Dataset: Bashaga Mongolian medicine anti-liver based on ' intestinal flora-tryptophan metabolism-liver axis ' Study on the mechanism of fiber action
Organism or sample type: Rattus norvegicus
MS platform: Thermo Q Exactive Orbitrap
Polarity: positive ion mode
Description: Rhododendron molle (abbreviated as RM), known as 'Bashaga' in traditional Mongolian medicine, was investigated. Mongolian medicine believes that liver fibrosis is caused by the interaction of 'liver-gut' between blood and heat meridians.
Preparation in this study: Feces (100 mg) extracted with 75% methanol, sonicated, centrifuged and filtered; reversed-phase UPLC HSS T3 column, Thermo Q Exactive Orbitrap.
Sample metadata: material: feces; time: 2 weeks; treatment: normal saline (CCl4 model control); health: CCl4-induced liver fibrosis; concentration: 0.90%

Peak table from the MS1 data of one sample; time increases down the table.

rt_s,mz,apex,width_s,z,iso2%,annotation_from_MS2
228,379.296,1.4e8,11,1,3,
228,383.327,2.3e7,11,1,-,C22H43N2O3+
228,285.076,1.6e7,9,-,-,
228,365.316,6.6e6,9,1,-,
228,345.243,2.3e6,9,1,-,C22H33O3+
228,375.322,2.3e6,9,-,-,
230,361.285,6.1e6,9,1,-,
232,359.327,4.2e6,9,-,-,
232,287.091,3.2e6,9,-,-,
232,200.225,3.0e6,11,-,-,
232,249.112,2.5e6,11,1,-,C14H17O4+
232,617.250,2.5e6,6,-,-,
232,201.236,2.3e6,9,-,-,
234,200.238,1.1e9,9,1,1,C13H30N+
234,124.087,5.3e6,9,-,-,
234,371.258,3.6e6,13,1,-,
237,102.034,7.8e6,15,-,-,
237,311.222,6.4e6,9,1,-,C18H31O4+
237,389.269,4.8e6,11,1,-,C24H37O4+
237,111.040,3.4e6,15,-,-,
237,200.251,2.6e6,6,-,-,
237,401.338,2.6e6,13,-,-,
241,307.202,9.6e6,9,1,-,
243,381.311,2.2e7,10,1,2,
243,373.274,7.5e6,10,1,-,
243,355.263,4.7e6,10,1,-,C24H35O2+
245,385.343,7.6e6,8,1,-,C22H45N2O3+
251,243.102,2.4e6,7,-,-,Equol; C15H14O3 [M+H]+
253,359.186,3.6e6,9,1,-,
253,377.196,2.8e6,9,1,-,C21H29O6+
258,274.274,1.6e7,9,1,-,
258,177.055,2.7e6,9,1,-,
260,228.269,1.8e7,9,-,-,C15H34N+
260,318.300,8.4e6,9,-,-,
260,261.149,4.1e6,13,1,-,C16H21O3+
266,124.087,1.3e7,7,1,-,
266,329.247,2.7e6,9,1,-,C22H33O2+
266,297.243,2.1e6,18,1,-,
273,302.269,8.6e6,9,1,-,
273,373.274,2.2e6,11,1,-,
277,139.988,4.9e6,56,-,-,
280,242.284,5.0e6,9,1,-,
280,389.196,2.3e6,9,-,-,C22H29O6+
288,480.315,2.2e6,9,1,-,
288,389.269,2.2e6,13,1,-,
291,457.332,4.8e6,11,1,-,C29H45O4+
291,423.322,3.0e6,9,1,-,
293,473.363,4.4e6,9,1,-,
293,595.349,4.3e6,9,1,-,
293,455.352,4.2e6,9,1,-,
293,500.343,4.1e6,9,1,5,
293,425.342,2.9e6,9,1,-,
293,256.300,2.9e6,7,-,-,C17H38N+
297,139.988,5.0e6,30,-,-,
297,330.264,4.2e6,11,1,-,C18H36NO4+
301,102.034,5.2e6,35,-,-,
304,375.290,3.4e6,9,1,-,
304,367.332,2.7e6,13,1,-,C22H43N2O2+
306,110.021,2.2e7,46,-,-,
306,182.985,4.9e6,30,-,-,
306,112.018,3.0e6,74,-,-,
306,318.300,2.5e6,9,1,-,
308,124.087,5.4e6,19,-,-,
308,302.305,3.7e6,9,1,-,
312,357.279,2.5e8,9,1,3,
312,373.201,1.4e7,11,1,-,C22H29O5+
312,391.211,1.1e7,9,1,-,
312,339.268,7.7e6,9,1,-,
312,221.154,5.9e6,9,1,-,C14H21O2+
312,161.133,3.2e6,9,-,-,C12H17+
314,288.290,6.3e6,9,1,-,
314,617.331,2.8e6,11,-,-,
314,167.013,2.2e6,9,-,-,
317,595.349,4.5e6,13,1,-,
317,439.357,3.7e6,17,1,-,
321,270.316,2.0e8,9,1,2,C18H40N+
321,597.365,6.3e7,11,1,7,
321,619.346,1.3e7,11,-,-,
321,471.347,8.0e6,9,1,-,
321,180.102,4.9e6,11,1,-,C10H14NO2+
321,453.336,4.9e6,9,1,-,C30H45O3+
325,457.368,3.5e6,9,1,-,C30H49O3+
327,282.279,5.1e6,9,1,-,
327,300.290,4.1e6,9,1,-,
330,391.284,8.1e7,9,1,3,
330,373.274,1.9e7,11,1,3,
330,470.296,9.5e6,9,1,-,
330,135.081,5.2e6,11,1,-,C9H11O+
330,286.274,2.8e6,17,1,-,
330,450.406,2.5e6,6,1,-,C27H52N3O2+
330,443.289,2.3e6,9,1,-,
332,355.263,7.4e6,13,1,-,C24H35O2+
336,297.243,3.7e6,9,1,-,
336,279.232,3.4e6,9,1,-,
336,284.331,2.2e6,13,1,-,C19H42N+
343,302.306,6.8e6,13,1,8,
345,357.279,1.3e7,15,1,4,
345,457.332,4.2e6,7,1,-,
345,311.185,4.1e6,9,1,-,
345,425.342,2.7e6,11,1,-,C29H45O2+
345,439.321,2.4e6,7,1,-,C29H43O3+
349,426.262,1.1e7,9,1,-,
356,391.284,4.2e7,9,1,66,
356,376.259,4.0e7,9,1,3,
356,373.274,2.3e7,9,1,-,
356,298.347,1.9e7,9,1,2,C20H44N+
356,355.263,1.4e7,9,1,-,
356,413.266,7.8e6,9,1,-,
356,398.241,6.7e6,9,1,-,
356,309.258,3.0e6,9,1,-,C23H33+
356,421.318,2.5e6,9,1,-,
358,439.357,1.3e7,9,1,5,
358,300.290,1.2e7,9,1,-,
358,457.368,4.4e6,9,1,-,C30H49O3+
358,421.347,3.8e6,9,1,-,
358,409.343,2.9e6,11,1,-,C24H45N2O3+
360,111.040,2.2e6,133,-,-,
362,415.212,1.4e7,9,1,4,
362,440.277,4.4e6,9,1,-,
362,437.194,4.0e6,11,1,-,
364,528.338,4.2e6,15,1,6,C24H50NO11+
367,371.258,3.7e6,9,1,-,C24H35O3+
367,389.269,2.7e6,9,1,-,
373,102.034,4.3e6,100,-,-,
373,169.978,4.3e6,137,-,-,
373,542.317,2.7e6,11,1,-,
375,443.352,9.2e6,13,1,5,C29H47O3+
375,139.988,6.6e6,61,-,-,
377,183.081,3.3e7,9,1,-,
377,441.337,8.9e6,9,1,-,
377,459.347,4.8e6,9,1,-,C29H47O4+
377,112.018,4.3e6,76,-,-,
377,118.066,3.0e6,9,-,-,
377,423.326,2.4e6,9,1,-,
380,425.342,8.0e6,15,1,5,C29H45O2+
380,314.305,2.2e6,9,1,-,C19H40NO2+
384,284.295,3.9e6,11,1,-,
384,209.154,3.2e6,9,1,-,C13H21O2+
388,440.277,3.2e7,9,1,3,
388,427.357,6.8e6,9,1,-,C29H47O2+
388,478.293,3.7e6,9,1,-,
391,124.087,6.0e6,9,-,-,
393,139.988,5.9e6,20,-,-,
395,457.368,7.3e6,9,1,-,C30H49O3+
395,439.357,5.8e6,9,1,-,
395,112.018,4.6e6,43,-,-,
395,520.340,4.4e6,9,1,-,LPC 18:2; C26H50NO7P [M+H]+
397,586.380,3.9e6,11,1,8,
399,582.343,2.2e6,13,1,-,C34H48NO7+
401,357.279,3.5e8,9,1,3,
401,339.268,2.3e7,9,1,-,
401,375.289,9.8e6,9,1,-,
401,441.336,7.7e6,13,1,-,C29H45O3+
401,500.260,7.3e6,6,-,-,
401,478.293,7.2e6,9,1,-,
401,321.258,4.0e6,6,1,-,C24H33+
401,531.273,3.8e6,9,1,42,
401,604.324,3.6e6,11,1,-,
401,415.282,3.3e6,9,-,-,
401,423.326,3.3e6,13,1,-,C29H43O2+
401,215.180,3.2e6,9,1,-,
401,243.211,3.1e6,9,-,-,
401,195.138,2.3e6,9,-,-,
401,488.246,2.1e6,9,1,91,
401,229.195,2.1e6,9,-,-,
403,146.060,2.4e6,11,1,-,C9H8NO+
406,355.263,1.5e7,6,1,-,
406,520.340,1.3e7,9,1,-,LPC 18:2; C26H50NO7P [M+H]+
406,408.311,4.0e6,6,1,-,
406,600.358,3.8e6,9,1,-,
406,298.311,2.6e6,9,-,-,C19H40NO+
406,337.253,2.2e6,6,1,-,
408,373.274,1.4e7,9,1,-,
408,427.357,6.2e6,9,1,4,C29H47O2+
408,409.347,3.2e6,9,1,-,C29H45O+
410,149.096,3.6e6,9,-,-,
412,437.342,1.1e7,9,1,-,C30H45O2+
412,455.352,8.2e6,9,1,-,
416,313.274,2.8e6,9,1,-,
419,457.331,9.6e6,9,1,-,C29H45O4+
421,473.363,2.7e6,9,1,-,
427,457.368,1.2e8,9,1,6,C30H49O3+
427,439.357,8.8e7,9,1,5,
427,421.347,2.7e7,9,1,-,
427,139.988,7.0e6,32,-,-,
427,381.315,4.6e6,9,1,-,
427,399.326,3.1e6,9,1,-,C27H43O2+
427,219.174,2.6e6,11,1,-,
427,409.347,2.1e6,9,1,-,C29H45O+
429,454.293,1.1e8,9,1,3,LPE 16:0; C21H44NO7P [M+H]+
429,476.275,3.2e6,9,1,-,
429,436.283,3.0e6,13,1,-,
429,313.274,2.2e6,9,-,-,
434,257.211,3.3e6,6,-,-,
436,371.295,1.0e7,9,1,-,C25H39O2+
438,496.340,3.4e7,9,1,4,LPC 16:0; C24H50NO7P [M+H]+
438,480.309,2.5e6,11,1,-,LPE 18:1; C23H46NO7P [M+H]+
443,124.087,5.4e6,9,1,-,
443,443.352,2.1e6,9,1,-,C29H47O3+
445,329.269,4.9e6,11,1,-,C19H37O4+
445,351.251,3.3e6,11,1,-,
445,443.183,2.5e6,9,1,-,
447,522.356,3.6e6,11,1,-,LPC 18:1; C26H52NO7P [M+H]+
447,311.258,2.4e6,9,-,-,
449,353.268,9.6e6,9,1,3,
449,279.232,7.2e6,11,1,-,
449,393.261,4.6e6,11,1,-,
453,480.309,5.3e6,9,1,3,LPE 18:1; C23H46NO7P [M+H]+
456,438.298,7.0e6,9,1,-,
456,313.274,2.8e6,15,1,-,
458,102.034,2.8e6,15,-,-,
460,112.018,6.1e6,35,-,-,
462,522.356,1.4e7,9,1,5,LPC 18:1; C26H52NO7P [M+H]+
462,409.347,1.3e7,9,1,-,C29H45O+
462,427.357,1.3e7,9,1,-,
464,281.248,1.6e7,11,1,-,
464,443.352,7.3e6,9,1,-,
464,235.169,5.5e6,11,1,-,
464,425.342,2.7e6,9,1,-,
471,110.021,2.8e7,9,-,-,
471,182.985,4.6e6,9,-,-,
471,110.522,2.5e6,9,-,-,
475,299.258,4.4e6,11,1,-,C18H35O3+
475,468.309,2.4e6,9,1,-,LPE 17:0; C22H46NO7P [M+H]+
477,263.237,1.0e7,9,1,-,
477,351.251,5.2e6,13,1,-,
477,124.087,3.5e6,15,1,-,
477,277.216,3.5e6,22,-,-,C18H29O2+
477,245.227,2.7e6,9,1,-,C18H29+
477,295.227,2.3e6,20,1,-,C18H31O3+
480,464.314,2.5e6,11,1,-,
482,423.362,3.6e6,9,1,-,
484,311.258,3.5e6,15,1,-,
486,277.180,1.0e7,9,1,-,
486,409.347,4.9e6,9,1,-,C29H45O+
486,262.144,4.4e6,9,1,-,
486,427.358,2.4e6,11,1,-,C29H47O2+
488,113.964,4.3e6,9,-,-,
488,405.300,2.4e6,9,-,-,
490,112.018,6.6e6,35,-,-,
490,425.342,2.6e6,9,1,-,C29H45O2+
493,439.357,4.8e6,9,1,-,
497,459.347,3.6e6,9,1,-,
497,441.337,3.4e6,9,1,-,
499,297.243,3.3e6,9,1,-,
499,214.217,2.4e6,9,-,-,C13H28NO+
501,379.284,6.6e6,7,1,-,C23H39O4+
501,409.331,2.5e6,9,1,-,C25H45O4+
506,112.018,7.6e6,20,-,-,
510,149.024,2.8e7,9,1,-,
510,279.232,1.0e7,11,1,-,
510,279.159,4.3e6,9,1,-,
510,205.086,3.6e6,9,1,-,C12H13O3+
510,190.050,2.5e6,9,1,-,C10H8NO3+
512,441.373,1.1e7,9,1,-,
512,423.362,8.8e6,9,1,-,
512,297.243,6.5e6,11,1,-,
512,141.984,4.7e6,111,-,-,
512,131.163,3.8e6,17,-,-,
512,409.347,2.6e6,11,-,-,C29H45O+
514,455.352,1.1e7,9,1,-,
514,283.263,1.0e7,9,1,-,
514,359.295,7.3e6,9,-,-,C24H39O2+
514,265.253,7.2e6,9,1,-,C18H34O2 [M+H-H2O]+
514,437.342,3.2e6,9,1,-,C30H45O2+
517,441.337,2.4e6,9,1,-,C29H45O3+
517,483.345,2.1e6,9,1,-,
521,482.324,4.7e6,11,1,-,
523,353.269,9.0e6,9,1,-,
525,283.263,6.9e7,9,1,2,
525,265.253,6.7e7,9,1,-,C18H34O2 [M+H-H2O]+
525,423.362,1.9e7,15,1,4,
525,247.242,1.5e7,9,1,-,
525,398.220,9.5e6,9,1,36,
525,396.220,4.7e6,9,1,-,
525,439.247,4.6e6,11,1,39,
525,213.185,2.5e6,13,-,-,C13H25O2+
525,195.175,2.3e6,9,-,-,
527,427.357,2.7e7,11,1,4,C29H47O2+
527,409.347,2.3e7,11,1,4,C29H45O+
527,425.342,1.0e7,9,1,-,
527,177.164,5.3e6,11,1,-,
527,466.306,4.9e6,9,-,-,
527,467.313,4.9e6,9,-,-,
527,391.336,3.9e6,9,1,-,
527,407.331,3.8e6,9,1,-,
527,522.388,3.8e6,9,-,-,
527,429.319,3.6e6,9,-,-,
527,556.406,2.3e6,13,1,-,
529,697.522,5.2e6,9,1,-,
532,324.290,3.2e7,7,1,-,
532,441.373,1.7e7,13,1,5,C30H49O2+
532,112.018,7.4e6,17,-,-,
532,124.087,4.4e6,13,-,-,
532,512.380,2.3e6,13,-,-,
538,524.372,7.4e6,11,1,6,LPC 18:0; C26H54NO7P [M+H]+
538,365.305,5.9e6,8,1,-,C23H41O3+
538,468.354,2.4e6,11,1,-,
540,463.343,7.1e6,8,2,-,
540,365.269,3.8e6,6,-,-,C22H37O4+
540,485.356,3.8e6,8,2,-,
540,428.152,2.8e6,11,1,90,
540,371.295,2.7e6,8,-,-,
542,457.368,1.0e7,8,1,-,C30H49O3+
542,424.327,3.7e6,8,-,-,
542,441.330,3.0e6,8,2,-,
544,309.243,2.7e6,8,-,-,
544,347.220,2.2e6,8,-,-,
547,299.258,3.5e7,9,1,-,
547,281.248,7.2e6,9,-,-,C18H33O2+
547,253.253,6.8e6,9,-,-,C17H33O+
547,263.237,5.2e6,9,-,-,
547,820.599,3.4e6,9,1,-,
547,396.204,2.6e6,9,-,-,
549,455.334,4.1e7,8,1,7,C24H48NaO6+
549,141.984,5.9e6,48,-,-,
549,466.330,5.4e6,8,1,-,
549,776.573,5.0e6,11,1,10,
549,380.301,2.5e6,8,-,-,
551,441.373,4.3e8,8,1,5,
551,423.362,2.6e8,8,1,5,
551,405.352,1.6e7,8,1,-,
551,217.195,1.3e7,8,1,-,C16H25+
551,203.180,1.0e7,8,1,-,C15H23+
551,219.175,8.4e6,8,1,-,
551,221.190,8.2e6,8,1,-,
551,189.164,8.1e6,8,1,-,C14H21+
551,207.175,7.5e6,8,1,-,
551,247.206,6.8e6,8,-,-,C17H27O+
551,383.331,6.4e6,8,1,-,C27H43O+
551,233.190,6.2e6,8,1,-,C16H25O+
551,177.164,5.7e6,8,1,-,
551,215.180,5.1e6,8,-,-,
551,482.400,4.7e6,8,1,-,
551,365.320,4.6e6,8,-,-,
551,195.175,4.4e6,8,-,-,
551,201.164,4.3e6,8,-,-,
551,229.195,3.9e6,8,-,-,
551,175.148,3.7e6,8,1,-,
551,205.159,3.5e6,8,-,-,
551,245.190,3.5e6,8,-,-,
551,149.133,3.5e6,8,-,-,
551,411.362,3.2e6,8,1,-,
551,187.148,3.1e6,8,-,-,
551,161.133,3.1e6,8,-,-,
551,133.101,3.0e6,8,-,-,
551,315.268,3.0e6,8,-,-,
551,191.180,2.9e6,8,-,-,
551,163.148,2.8e6,8,-,-,
551,135.117,2.7e6,8,-,-,
551,119.086,2.2e6,8,-,-,
551,118.066,2.2e6,8,-,-,
551,147.117,2.2e6,8,-,-,
551,159.117,2.1e6,8,-,-,
553,732.546,4.8e6,13,1,8,
555,139.988,1.7e7,112,-,-,
555,688.520,1.0e7,9,1,9,
555,428.152,2.8e6,9,-,-,
555,430.149,2.2e6,9,-,-,
557,644.494,8.3e6,11,1,8,
559,255.232,2.8e6,6,-,-,C16H31O2+
561,600.468,8.0e6,8,1,7,C30H66NO10+
561,237.222,2.6e6,8,-,-,
563,293.248,7.6e6,8,1,-,
563,556.442,6.4e6,10,1,-,
563,269.248,4.4e6,8,1,-,
565,512.416,5.0e6,8,1,-,
565,131.534,4.2e6,131,-,-,
567,468.390,3.2e6,8,1,-,
567,347.220,2.6e6,6,-,-,
569,300.290,3.4e7,9,1,-,
572,263.237,3.5e7,11,1,-,C18H31O+
572,337.274,3.3e7,11,1,-,C21H37O3+
572,355.284,3.2e7,11,1,-,
572,245.227,1.2e7,9,1,-,C18H29+
572,226.619,5.0e6,6,2,-,
572,247.132,3.3e6,6,-,-,
574,419.325,6.6e6,9,1,-,
574,379.285,2.8e6,9,1,-,C23H39O4+
574,397.343,2.5e6,11,-,-,
574,225.619,2.4e6,6,-,-,
574,303.232,2.2e6,9,1,-,
576,124.087,1.3e7,9,1,-,C6H10N3+
576,379.321,3.4e6,9,-,-,C24H43O3+
576,526.396,3.4e6,9,1,-,C26H56NO9+
578,439.357,1.1e8,9,1,-,
578,421.347,3.3e7,9,1,-,
578,479.314,3.7e6,9,1,-,
578,245.190,3.5e6,6,-,-,C17H25O+
578,219.175,3.0e6,9,-,-,
578,381.316,2.9e6,6,1,-,
580,506.393,2.3e7,9,1,5,
580,484.411,1.3e7,9,1,-,
580,482.369,3.2e6,11,1,-,
582,139.988,1.3e7,9,-,-,
582,279.232,4.3e6,9,1,-,C18H31O2+
585,281.248,1.6e7,9,1,-,
585,438.343,3.3e6,11,-,-,
587,313.274,2.2e7,9,1,-,
589,309.243,1.5e7,11,1,2,
